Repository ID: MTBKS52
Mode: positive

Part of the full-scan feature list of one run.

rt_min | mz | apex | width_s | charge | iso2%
16.38 | 626.150 | 4.7e1 | 10 | 1 | -
16.38 | 567.515 | 4.4e1 | 8 | - | -
16.38 | 226.949 | 3.1e1 | 3 | - | -
16.38 | 670.581 | 2.7e1 | 3 | - | -
16.38 | 509.444 | 1.9e1 | 6 | - | -
16.39 | 590.518 | 6.3e1 | 4 | - | -
16.39 | 522.465 | 4.7e1 | 11 | - | -
16.39 | 553.509 | 4.0e1 | 5 | - | -
16.39 | 537.474 | 3.0e1 | 4 | - | -
16.39 | 597.570 | 2.8e1 | 5 | - | -
16.39 | 727.625 | 1.7e1 | 2 | - | -
16.39 | 149.024 | 1.5e1 | 7 | - | -
16.39 | 837.507 | 1.4e1 | 5 | - | -
16.40 | 625.155 | 7.0e1 | 9 | - | -
16.40 | 632.556 | 7.0e1 | 16 | - | -
16.40 | 273.152 | 3.3e1 | 9 | - | -
16.40 | 496.457 | 3.1e1 | 5 | - | -
16.40 | 129.991 | 2.9e1 | 10 | - | -
16.40 | 628.135 | 1.6e1 | 4 | - | -
16.41 | 638.166 | 6.6e1 | 7 | - | -
16.41 | 619.541 | 5.4e1 | 8 | - | -
16.41 | 591.515 | 5.2e1 | 10 | - | -
16.41 | 674.599 | 5.1e1 | 32 | - | -
16.41 | 663.602 | 3.7e1 | 6 | - | -
16.41 | 587.483 | 3.3e1 | 7 | - | -
16.41 | 693.650 | 2.2e1 | 4 | - | -
16.41 | 147.933 | 1.5e1 | 5 | - | -
16.41 | 564.503 | 8.3e1 | 14 | - | -
16.41 | 622.582 | 7.6e1 | 7 | - | -
16.41 | 602.519 | 6.1e1 | 17 | - | -
16.41 | 596.569 | 5.4e1 | 8 | - | -
16.41 | 589.502 | 3.6e1 | 14 | - | -
16.41 | 669.563 | 2.6e1 | 5 | - | -
16.41 | 558.464 | 2.6e1 | 9 | - | -
16.41 | 102.091 | 2.4e1 | 3 | - | -
16.41 | 673.590 | 2.3e1 | 4 | - | -
16.41 | 482.437 | 2.2e1 | 5 | - | -
16.41 | 391.272 | 1.8e1 | 3 | - | -
16.41 | 639.485 | 1.5e1 | 6 | - | -
16.42 | 608.561 | 8.8e1 | 8 | - | -
16.42 | 590.524 | 7.0e1 | 7 | - | -
16.42 | 636.581 | 6.8e1 | 9 | - | -
16.42 | 568.529 | 6.6e1 | 5 | - | -
16.42 | 621.553 | 4.9e1 | 8 | - | -
16.42 | 524.479 | 4.9e1 | 7 | - | -
16.42 | 640.165 | 4.4e1 | 5 | - | -
16.42 | 601.497 | 3.6e1 | 4 | - | -
16.42 | 146.979 | 3.2e1 | 8 | - | -
16.42 | 532.437 | 3.0e1 | 10 | - | -
16.42 | 671.586 | 2.2e1 | 8 | - | -
16.42 | 478.399 | 1.4e1 | 4 | - | -
16.43 | 615.101 | 8.6e1 | 11 | 1 | -
16.43 | 634.566 | 6.5e1 | 4 | - | -
16.43 | 562.491 | 5.3e1 | 5 | - | -
16.43 | 567.524 | 4.7e1 | 9 | - | -
16.43 | 624.596 | 4.6e1 | 4 | - | -
16.43 | 607.555 | 4.2e1 | 5 | - | -
16.43 | 633.555 | 3.7e1 | 4 | - | -
16.43 | 647.566 | 3.4e1 | 4 | - | -
16.43 | 112.022 | 3.3e1 | 10 | - | -
16.43 | 555.527 | 2.8e1 | 7 | - | -
16.43 | 480.413 | 1.7e1 | 5 | - | -
16.44 | 552.511 | 6.6e1 | 7 | - | -
16.44 | 610.577 | 6.0e1 | 8 | - | -
16.44 | 648.594 | 5.6e1 | 6 | - | -
16.44 | 581.543 | 5.4e1 | 10 | - | -
16.44 | 540.513 | 4.6e1 | 4 | - | -
16.44 | 666.626 | 4.6e1 | 4 | - | -
16.44 | 677.599 | 2.9e1 | 4 | - | -
16.44 | 184.982 | 2.9e1 | 5 | - | -
16.44 | 498.471 | 2.8e1 | 20 | - | -
16.45 | 706.656 | 4.2e1 | 4 | - | -
16.45 | 551.491 | 3.6e1 | 5 | - | -
16.45 | 512.477 | 3.1e1 | 6 | - | -
16.46 | 524.475 | 5.8e1 | 3 | - | -
16.46 | 630.548 | 5.7e1 | 21 | - | -
16.46 | 617.086 | 4.0e1 | 5 | - | -
16.46 | 561.476 | 2.6e1 | 4 | - | -
16.46 | 518.439 | 2.2e1 | 6 | - | -
16.46 | 734.679 | 2.1e1 | 7 | - | -
16.46 | 721.557 | 2.1e1 | 4 | - | -
16.46 | 745.538 | 1.6e1 | 5 | - | -
16.46 | 170.102 | 1.6e1 | 4 | - | -
16.46 | 618.551 | 6.9e1 | 6 | - | -
16.46 | 112.018 | 3.6e1 | 6 | - | -
16.46 | 506.427 | 2.0e1 | 7 | - | -
16.47 | 566.521 | 8.3e1 | 31 | - | -
16.47 | 660.591 | 5.9e1 | 4 | - | -
16.47 | 649.594 | 4.2e1 | 6 | - | -
16.47 | 546.465 | 3.5e1 | 8 | - | -
16.47 | 535.467 | 2.5e1 | 4 | - | -
16.47 | 102.131 | 2.3e1 | 16 | - | -
16.47 | 653.520 | 2.3e1 | 4 | - | -
16.47 | 494.444 | 2.0e1 | 3 | - | -
16.47 | 486.459 | 1.6e1 | 6 | - | -
16.48 | 562.481 | 5.2e1 | 4 | - | -
16.48 | 672.573 | 4.5e1 | 2 | - | -
16.48 | 647.573 | 3.6e1 | 12 | - | -
16.48 | 629.521 | 3.5e1 | 4 | - | -
16.48 | 512.487 | 3.1e1 | 3 | - | -
16.48 | 682.596 | 2.5e1 | 3 | - | -
16.48 | 506.439 | 2.5e1 | 12 | - | -
16.49 | 690.622 | 5.1e1 | 6 | - | -
16.49 | 588.510 | 4.7e1 | 9 | - | -
16.49 | 565.507 | 4.5e1 | 6 | - | -
16.49 | 586.493 | 3.2e1 | 3 | - | -
16.49 | 508.445 | 2.8e1 | 6 | - | -
16.49 | 654.544 | 2.7e1 | 4 | - | -
16.49 | 497.452 | 1.6e1 | 6 | - | -
16.49 | 102.097 | 1.4e1 | 3 | - | -
16.50 | 564.513 | 6.7e1 | 4 | - | -
16.50 | 604.530 | 6.5e1 | 4 | - | -
16.50 | 596.559 | 5.9e1 | 7 | - | -
16.50 | 602.506 | 4.9e1 | 7 | - | -
16.50 | 603.515 | 4.1e1 | 13 | - | -
16.50 | 589.490 | 3.3e1 | 5 | - | -
16.50 | 496.440 | 2.7e1 | 11 | - | -
16.50 | 556.556 | 2.5e1 | 7 | - | -
16.50 | 397.271 | 1.6e1 | 6 | - | -
16.51 | 624.586 | 5.9e1 | 6 | - | -
16.51 | 678.621 | 4.7e1 | 4 | - | -
16.51 | 635.576 | 4.5e1 | 21 | - | -
16.51 | 229.141 | 4.1e1 | 4 | - | -
16.51 | 601.502 | 2.8e1 | 4 | - | -
16.51 | 525.484 | 2.8e1 | 5 | - | -
16.52 | 676.617 | 4.8e1 | 7 | - | -
16.52 | 605.527 | 4.4e1 | 4 | - | -
16.52 | 700.614 | 3.0e1 | 15 | - | -
16.52 | 587.466 | 2.5e1 | 3 | - | -
16.52 | 613.498 | 2.4e1 | 4 | - | -
16.52 | 639.607 | 2.2e1 | 5 | - | -
16.52 | 594.550 | 9.2e1 | 27 | - | -
16.52 | 632.566 | 7.2e1 | 7 | - | -
16.52 | 582.548 | 6.4e1 | 5 | - | -
16.52 | 662.594 | 6.0e1 | 6 | - | -
16.53 | 634.577 | 7.2e1 | 6 | - | -
16.53 | 144.986 | 6.7e1 | 16 | - | -
16.53 | 550.493 | 5.5e1 | 8 | - | -
16.53 | 226.945 | 4.5e1 | 8 | - | -
16.53 | 591.515 | 4.1e1 | 3 | - | -
16.53 | 643.538 | 3.4e1 | 5 | - | -
16.53 | 615.512 | 2.9e1 | 3 | - | -
16.53 | 523.451 | 2.8e1 | 13 | - | -
16.53 | 129.987 | 2.5e1 | 7 | - | -
16.53 | 821.456 | 1.6e1 | 5 | - | -
16.53 | 140.997 | 1.6e1 | 11 | - | -
16.53 | 766.693 | 1.5e1 | 7 | - | -
16.54 | 646.565 | 6.6e1 | 6 | - | -
16.54 | 636.589 | 6.6e1 | 11 | - | -
16.54 | 623.558 | 5.0e1 | 5 | - | -
16.54 | 607.558 | 4.7e1 | 3 | - | -
16.54 | 612.506 | 4.3e1 | 5 | - | -
16.54 | 560.476 | 4.1e1 | 7 | - | -
16.54 | 413.252 | 4.1e1 | 4 | - | -
16.54 | 325.309 | 3.8e1 | 4 | - | -
16.54 | 677.614 | 3.0e1 | 5 | - | -
16.54 | 528.511 | 1.9e1 | 6 | - | -
16.54 | 443.311 | 1.7e1 | 4 | - | -
16.55 | 563.487 | 4.2e1 | 4 | - | -
16.55 | 587.476 | 2.4e1 | 5 | - | -
16.56 | 660.585 | 5.5e1 | 5 | - | -
16.56 | 619.550 | 4.7e1 | 6 | - | -
16.56 | 672.587 | 4.3e1 | 4 | - | -
16.56 | 555.516 | 2.7e1 | 7 | - | -
16.57 | 564.508 | 6.9e1 | 4 | - | -
16.57 | 576.507 | 6.0e1 | 3 | - | -
16.57 | 617.521 | 4.5e1 | 12 | - | -
16.57 | 540.514 | 4.4e1 | 8 | - | -
16.57 | 641.534 | 2.7e1 | 4 | - | -
16.57 | 573.385 | 2.0e1 | 4 | - | -
16.57 | 557.426 | 1.7e1 | 6 | - | -
16.57 | 578.517 | 8.1e1 | 12 | - | -
16.57 | 644.559 | 4.8e1 | 4 | - | -
16.57 | 579.513 | 4.4e1 | 3 | - | -
16.57 | 631.554 | 3.9e1 | 6 | - | -
16.57 | 682.586 | 3.2e1 | 5 | - | -
16.57 | 146.983 | 3.1e1 | 13 | - | -
16.57 | 537.479 | 3.0e1 | 3 | - | -
16.57 | 737.678 | 1.6e1 | 4 | - | -
16.58 | 554.525 | 5.9e1 | 6 | - | -
16.58 | 666.641 | 3.3e1 | 5 | - | -
16.58 | 215.121 | 3.2e1 | 16 | - | -
16.58 | 569.543 | 2.8e1 | 3 | - | -
16.58 | 639.591 | 2.4e1 | 5 | - | -
16.58 | 103.960 | 2.4e1 | 8 | - | -
16.58 | 186.142 | 1.8e1 | 4 | - | -
16.59 | 590.519 | 6.8e1 | 18 | - | -
16.59 | 646.576 | 6.3e1 | 3 | - | -
16.59 | 567.524 | 4.6e1 | 6 | - | -
16.59 | 129.990 | 3.1e1 | 6 | - | -
16.59 | 670.573 | 3.1e1 | 8 | - | -
16.59 | 599.468 | 3.0e1 | 3 | - | -
16.59 | 718.637 | 2.9e1 | 2 | - | -
16.59 | 484.438 | 1.7e1 | 3 | - | -
16.59 | 739.641 | 1.7e1 | 3 | - | -
16.59 | 197.972 | 1.4e1 | 4 | - | -
16.60 | 664.612 | 5.6e1 | 7 | - | -
16.60 | 680.621 | 3.8e1 | 7 | - | -
16.60 | 522.476 | 3.4e1 | 3 | - | -
16.60 | 615.500 | 3.3e1 | 3 | - | -
16.60 | 698.605 | 3.2e1 | 4 | - | -
16.60 | 684.579 | 3.2e1 | 4 | - | -
16.60 | 721.672 | 2.1e1 | 8 | - | -
16.60 | 561.470 | 2.1e1 | 3 | - | -
16.60 | 487.338 | 1.8e1 | 6 | - | -
16.61 | 580.540 | 7.7e1 | 11 | - | -
16.61 | 550.483 | 6.2e1 | 6 | - | -
16.61 | 662.605 | 5.4e1 | 13 | - | -
16.61 | 595.550 | 4.7e1 | 3 | - | -
16.61 | 607.542 | 4.3e1 | 8 | - | -
16.61 | 628.543 | 3.1e1 | 4 | - | -
16.61 | 621.408 | 2.6e1 | 4 | - | -
16.61 | 530.403 | 1.7e1 | 4 | - | -
16.62 | 634.567 | 7.3e1 | 3 | - | -
16.62 | 594.555 | 7.0e1 | 4 | - | -
16.62 | 621.557 | 5.7e1 | 7 | - | -
16.62 | 616.525 | 5.7e1 | 5 | - | -
16.62 | 652.598 | 5.5e1 | 7 | - | -
16.62 | 553.499 | 3.7e1 | 5 | - | -
16.62 | 586.481 | 3.6e1 | 9 | - | -
16.62 | 555.522 | 2.1e1 | 3 | - | -
16.62 | 112.017 | 1.9e1 | 4 | - | -
16.62 | 443.302 | 1.7e1 | 4 | - | -
16.63 | 512.478 | 3.7e1 | 7 | - | -
16.63 | 695.625 | 2.1e1 | 2 | - | -
16.63 | 576.498 | 5.4e1 | 4 | - | -
16.63 | 273.158 | 4.4e1 | 6 | - | -
16.63 | 602.515 | 4.2e1 | 5 | - | -
16.63 | 663.609 | 3.4e1 | 6 | - | -
16.63 | 229.136 | 3.1e1 | 5 | - | -
16.63 | 338.326 | 2.0e1 | 4 | - | -
16.64 | 704.637 | 3.9e1 | 6 | - | -
16.64 | 436.322 | 3.5e1 | 4 | - | -
16.64 | 645.566 | 3.3e1 | 6 | - | -
16.64 | 570.551 | 2.4e1 | 10 | - | -
16.65 | 582.547 | 6.5e1 | 3 | - | -
16.65 | 583.558 | 3.5e1 | 8 | - | -
16.65 | 560.481 | 2.8e1 | 4 | - | -
16.65 | 261.132 | 1.8e1 | 5 | - | -
16.66 | 167.035 | 5.4e1 | 3 | - | -
16.66 | 658.570 | 4.9e1 | 11 | 1 | -
16.66 | 577.495 | 3.4e1 | 4 | - | -
16.66 | 702.607 | 3.3e1 | 4 | - | -
16.66 | 710.627 | 1.8e1 | 5 | - | -
16.67 | 618.532 | 6.5e1 | 4 | - | -
16.67 | 604.525 | 6.4e1 | 8 | - | -
16.67 | 595.561 | 4.6e1 | 8 | - | -
16.67 | 702.623 | 3.9e1 | 5 | - | -
16.67 | 730.617 | 2.3e1 | 5 | - | -
16.68 | 783.514 | 6.0e1 | 4 | - | -
16.68 | 591.512 | 4.1e1 | 8 | - | -
16.68 | 645.540 | 3.7e1 | 5 | - | -
16.68 | 718.646 | 3.6e1 | 2 | - | -
16.68 | 522.456 | 3.4e1 | 3 | - | -
16.68 | 550.498 | 6.1e1 | 13 | - | -
16.68 | 540.499 | 5.3e1 | 7 | - | -
16.68 | 621.548 | 3.9e1 | 4 | - | -
16.68 | 508.439 | 2.7e1 | 6 | - | -
16.68 | 103.962 | 1.6e1 | 5 | - | -
16.68 | 301.136 | 1.5e1 | 4 | - | -
16.69 | 592.534 | 8.4e1 | 13 | - | -
16.69 | 606.539 | 7.9e1 | 11 | - | -
16.69 | 624.580 | 5.7e1 | 5 | - | -
16.69 | 577.501 | 3.7e1 | 4 | - | -
16.69 | 690.620 | 3.7e1 | 4 | - | -
16.69 | 575.492 | 3.0e1 | 2 | - | -
16.69 | 545.436 | 2.5e1 | 12 | - | -
16.69 | 498.454 | 2.5e1 | 4 | - | -
16.70 | 674.602 | 5.8e1 | 8 | - | -
16.70 | 574.486 | 4.6e1 | 23 | - | -
16.70 | 742.651 | 1.6e1 | 5 | - | -
16.71 | 672.583 | 4.9e1 | 11 | - | -
16.71 | 560.469 | 3.6e1 | 3 | - | -
16.71 | 304.958 | 2.9e1 | 5 | - | -
16.71 | 745.635 | 1.9e1 | 6 | - | -
16.71 | 443.296 | 1.8e1 | 3 | - | -
16.71 | 541.505 | 1.8e1 | 7 | - | -
16.71 | 509.435 | 1.6e1 | 4 | - | -
16.72 | 578.514 | 6.9e1 | 9 | - | -
16.72 | 632.556 | 6.6e1 | 11 | - | -
16.72 | 605.531 | 5.3e1 | 7 | - | -
16.72 | 562.488 | 5.2e1 | 4 | - | -
16.72 | 589.494 | 4.0e1 | 5 | - | -
16.72 | 362.912 | 1.5e1 | 6 | - | -
16.73 | 608.562 | 8.3e1 | 19 | - | -
16.73 | 678.614 | 5.5e1 | 4 | - | -
16.73 | 638.605 | 5.4e1 | 12 | - | -
16.73 | 603.508 | 4.3e1 | 8 | - | -
16.73 | 563.490 | 3.4e1 | 6 | - | -
16.73 | 684.585 | 3.1e1 | 5 | - | -
16.73 | 510.466 | 2.9e1 | 10 | - | -
16.73 | 338.314 | 2.3e1 | 4 | - | -
16.73 | 504.420 | 1.9e1 | 5 | - | -
16.73 | 482.443 | 1.6e1 | 4 | - | -
16.74 | 582.553 | 6.1e1 | 7 | - | -
16.74 | 576.505 | 5.9e1 | 9 | - | -
16.74 | 586.490 | 2.9e1 | 5 | - | -
16.74 | 704.628 | 2.7e1 | 5 | - | -
16.74 | 657.542 | 2.6e1 | 5 | - | -
16.74 | 415.259 | 2.2e1 | 4 | - | -
16.74 | 520.437 | 1.9e1 | 5 | - | -
16.74 | 419.295 | 1.8e1 | 6 | - | -
16.74 | 634.568 | 7.2e1 | 5 | - | -
16.74 | 535.459 | 2.8e1 | 5 | - | -
16.74 | 494.429 | 2.0e1 | 4 | - | -
16.74 | 748.681 | 2.0e1 | 3 | - | -
16.75 | 618.545 | 7.3e1 | 21 | 1 | -
16.75 | 630.534 | 5.0e1 | 8 | - | -
16.75 | 265.955 | 5.0e1 | 10 | - | -
16.75 | 615.501 | 3.4e1 | 7 | - | -
16.75 | 601.498 | 3.1e1 | 5 | - | -
16.75 | 600.500 | 2.9e1 | 2 | - | -
16.76 | 636.591 | 6.9e1 | 4 | - | -
16.76 | 550.488 | 5.8e1 | 6 | - | -
16.76 | 602.513 | 4.9e1 | 8 | - | -
16.76 | 102.133 | 3.0e1 | 29 | - | -
16.77 | 646.564 | 6.1e1 | 7 | - | -
16.77 | 624.590 | 5.9e1 | 18 | - | -
16.77 | 724.602 | 3.0e1 | 4 | - | -
16.77 | 495.430 | 1.6e1 | 4 | - | -
16.78 | 610.571 | 6.4e1 | 6 | - | -
16.78 | 690.621 | 3.8e1 | 6 | - | -
16.78 | 158.966 | 3.1e1 | 3 | - | -
16.78 | 523.465 | 3.0e1 | 3 | - | -
16.78 | 496.449 | 2.7e1 | 9 | - | -
16.78 | 149.027 | 2.7e1 | 6 | - | -
16.79 | 604.534 | 6.4e1 | 8 | - | -
16.79 | 552.510 | 6.2e1 | 9 | - | -
16.79 | 593.530 | 5.7e1 | 7 | - | -
16.79 | 588.503 | 4.3e1 | 7 | - | -
16.79 | 633.561 | 4.3e1 | 11 | - | -
16.79 | 182.189 | 2.8e1 | 19 | - | -
16.79 | 564.507 | 7.7e1 | 4 | - | -
16.79 | 144.983 | 6.1e1 | 10 | - | -
16.79 | 609.557 | 6.0e1 | 4 | - | -
16.79 | 676.609 | 4.8e1 | 4 | - | -
16.79 | 621.394 | 3.6e1 | 5 | - | -
16.79 | 427.268 | 3.6e1 | 5 | - | -
16.79 | 661.582 | 3.6e1 | 4 | - | -
16.79 | 546.456 | 3.4e1 | 8 | - | -
16.79 | 560.474 | 3.4e1 | 8 | - | -
16.79 | 498.473 | 2.0e1 | 6 | - | -
16.80 | 623.572 | 5.3e1 | 9 | - | -
16.80 | 649.578 | 4.5e1 | 6 | - | -
16.80 | 595.539 | 4.3e1 | 5 | - | -
16.80 | 527.503 | 1.5e1 | 3 | - | -
16.80 | 559.459 | 1.5e1 | 8 | - | -
16.81 | 637.583 | 4.9e1 | 12 | - | -
16.81 | 149.023 | 2.5e1 | 4 | - | -
16.81 | 519.418 | 1.8e1 | 5 | - | -
16.81 | 847.607 | 1.7e1 | 3 | - | -
16.82 | 592.528 | 8.6e1 | 6 | - | -
16.82 | 688.600 | 4.9e1 | 5 | - | -
16.82 | 540.507 | 4.4e1 | 6 | - | -
16.82 | 647.555 | 4.2e1 | 4 | - | -
16.82 | 506.435 | 2.7e1 | 4 | - | -
16.82 | 728.606 | 2.4e1 | 5 | - | -
16.82 | 419.284 | 2.3e1 | 5 | - | -
16.82 | 217.103 | 1.9e1 | 7 | - | -
16.82 | 103.964 | 1.5e1 | 13 | - | -
16.83 | 576.496 | 5.6e1 | 5 | - | -
16.83 | 674.593 | 4.4e1 | 5 | - | -
16.83 | 617.526 | 4.4e1 | 5 | - | -
16.83 | 587.480 | 2.7e1 | 7 | - | -
16.83 | 102.097 | 1.6e1 | 5 | - | -
16.84 | 129.991 | 3.0e1 | 8 | - | -
16.84 | 518.429 | 2.6e1 | 14 | - | -
16.84 | 663.610 | 2.5e1 | 3 | - | -
16.84 | 102.092 | 2.3e1 | 6 | - | -
16.84 | 494.439 | 2.2e1 | 4 | - | -
16.85 | 554.515 | 5.4e1 | 4 | - | -
16.85 | 629.529 | 4.1e1 | 4 | - | -
16.85 | 639.601 | 2.4e1 | 3 | - | -
16.85 | 639.497 | 1.7e1 | 4 | - | -
16.85 | 579.523 | 5.4e1 | 17 | - | -
16.85 | 672.590 | 4.7e1 | 7 | - | -
16.85 | 441.279 | 4.1e1 | 4 | - | -
16.85 | 690.634 | 3.7e1 | 5 | - | -
16.85 | 480.417 | 1.9e1 | 6 | - | -
16.86 | 590.523 | 6.9e1 | 7 | - | -
16.86 | 596.565 | 6.6e1 | 15 | - | -
16.86 | 619.528 | 5.1e1 | 5 | - | -
16.86 | 678.631 | 5.0e1 | 6 | - | -
16.86 | 558.448 | 2.6e1 | 5 | - | -
16.87 | 563.489 | 4.4e1 | 7 | - | -
16.87 | 427.257 | 4.3e1 | 7 | - | -
16.87 | 146.981 | 3.4e1 | 20 | - | -
16.87 | 229.136 | 3.3e1 | 7 | - | -
16.87 | 520.440 | 3.0e1 | 4 | - | -
16.87 | 765.415 | 1.4e1 | 4 | - | -
16.88 | 664.608 | 7.2e1 | 15 | - | -
16.88 | 576.507 | 7.0e1 | 3 | - | -
16.88 | 568.542 | 6.5e1 | 9 | - | -
16.88 | 607.547 | 6.2e1 | 6 | - | -
16.88 | 619.543 | 5.2e1 | 4 | - | -
16.88 | 524.481 | 5.0e1 | 21 | - | -
16.88 | 567.524 | 3.8e1 | 9 | - | -
16.88 | 561.469 | 2.9e1 | 5 | - | -
16.88 | 547.465 | 2.7e1 | 3 | - | -
16.88 | 543.425 | 2.3e1 | 6 | - | -
